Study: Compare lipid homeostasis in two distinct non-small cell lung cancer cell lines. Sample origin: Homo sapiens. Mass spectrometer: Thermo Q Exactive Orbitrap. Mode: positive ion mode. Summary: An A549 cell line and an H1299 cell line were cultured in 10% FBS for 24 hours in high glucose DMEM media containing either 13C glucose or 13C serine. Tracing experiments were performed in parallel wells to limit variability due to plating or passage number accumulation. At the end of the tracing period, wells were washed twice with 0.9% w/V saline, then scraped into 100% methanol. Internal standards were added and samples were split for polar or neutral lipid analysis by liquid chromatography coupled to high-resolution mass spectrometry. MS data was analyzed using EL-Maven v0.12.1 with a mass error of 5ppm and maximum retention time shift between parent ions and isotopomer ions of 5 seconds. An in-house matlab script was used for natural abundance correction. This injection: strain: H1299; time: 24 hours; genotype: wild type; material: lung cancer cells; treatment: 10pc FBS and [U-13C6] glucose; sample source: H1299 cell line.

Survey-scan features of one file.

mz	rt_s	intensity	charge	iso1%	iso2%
581.5511	948	5.8e5	-	-	-
556.5883	948	5.5e5	1	57	-
558.5949	948	4.9e5	-	-	-
572.5921	948	4.6e5	1	54	-
578.6120	948	4.6e5	-	-	-
852.7066	948	4.5e5	-	-	-
559.5982	948	4.1e5	-	-	-
832.7888	948	4.0e5	-	-	-
547.5581	948	4.0e5	-	-	-
576.6053	948	3.8e5	-	-	-
574.5987	948	3.7e5	-	-	-
585.6046	948	3.3e5	-	-	-
595.6384	948	3.2e5	1	60	-
831.7853	948	3.1e5	-	-	-
850.6313	948	3.0e5	1	59	48
828.6490	949	1.5e6	1	56	63
832.6621	949	9.9e5	1	62	75
861.7369	949	8.4e5	-	-	-
857.7235	949	7.8e5	1	82	-
554.5816	949	6.5e5	1	52	-
753.4287	949	6.4e5	1	33	-
863.7438	949	6.0e5	-	-	-
855.7169	949	5.5e5	-	-	-
853.7102	949	5.5e5	-	-	-
580.6187	949	4.7e5	-	-	-
558.5452	949	4.5e5	1	41	-
537.5245	949	4.4e5	1	40	-
546.5548	949	3.4e5	-	-	-
597.6453	949	3.2e5	1	57	-
555.5352	949	3.1e5	-	-	-
865.7502	949	3.9e5	1	56	69
581.6221	949	3.0e5	-	-	-
846.6742	950	6.3e5	1	40	-
848.6945	950	9.0e5	-	-	-
859.7302	950	8.3e5	1	81	-
849.6972	950	8.3e5	1	76	97
862.7404	950	5.8e5	-	-	-
864.7469	950	3.8e5	-	-	-
856.7203	951	5.6e5	-	-	-
844.6802	951	1.2e6	1	53	-
854.7142	951	5.7e5	-	-	-
847.6914	951	5.6e5	-	-	-
852.6849	952	1.6e6	1	55	-
826.7142	952	4.3e5	-	-	-
665.6718	952	4.3e5	-	-	-
832.7342	952	3.6e5	1	61	62
866.8176	952	3.2e5	-	-	-
663.6651	952	4.0e5	-	-	-
667.6786	953	4.3e5	1	65	81
666.6751	953	3.2e5	-	-	-
659.6518	953	1.0e6	1	46	51
632.6417	953	3.0e5	-	-	-
655.6385	954	2.0e6	1	58	81
622.6077	954	1.3e6	1	48	-
654.6352	954	1.2e6	-	-	-
651.6251	954	9.9e5	-	-	-
634.6139	954	9.1e5	1	45	14
649.6182	954	5.1e5	-	-	-
647.6110	954	5.0e5	-	-	-
660.5937	954	4.4e5	1	58	90
626.6213	954	4.0e5	1	52	-
630.6346	954	3.5e5	1	61	-
658.5874	954	3.4e5	-	-	-
664.6681	954	3.0e5	-	-	-
653.6318	955	1.6e6	-	-	-
620.6011	955	1.5e6	1	57	-
618.5944	955	1.2e6	-	-	-
652.6284	955	9.3e5	-	-	-
616.5878	955	8.9e5	-	-	-
619.5978	955	8.7e5	-	-	-
624.6146	955	7.6e5	1	45	-
650.6216	955	5.9e5	-	-	-
611.5708	955	5.4e5	-	-	-
846.6882	955	4.1e5	-	-	-
614.5815	955	3.8e5	-	-	-
670.5772	955	3.4e5	1	53	-
648.5535	955	5.2e5	1	45	81
612.5740	955	4.3e5	-	-	-
648.6150	955	3.6e5	-	-	-
640.5880	956	2.6e6	1	45	27
643.5982	956	2.1e6	1	48	74
617.5912	956	7.3e5	-	-	-
881.7106	956	3.8e5	1	64	87
1499.4132	956	3.0e5	-	-	-
885.7242	956	3.0e5	1	55	51
878.7008	956	1.5e6	1	50	25
610.5674	956	1.3e6	-	-	-
756.6719	956	1.1e6	-	-	-
757.6764	956	9.4e5	1	49	26
615.5847	956	4.4e5	-	-	-
605.5509	957	2.2e6	1	41	22
822.6749	957	2.0e6	1	53	15
608.5609	957	1.8e6	1	42	-
576.5838	957	6.4e5	1	55	-
645.5434	957	6.0e5	1	45	28
676.6613	957	3.8e5	1	34	-
624.6291	957	3.8e5	1	44	-
833.8461	957	3.5e5	1	58	-
819.7992	957	3.4e5	1	67	88
594.5934	957	5.0e5	-	-	-
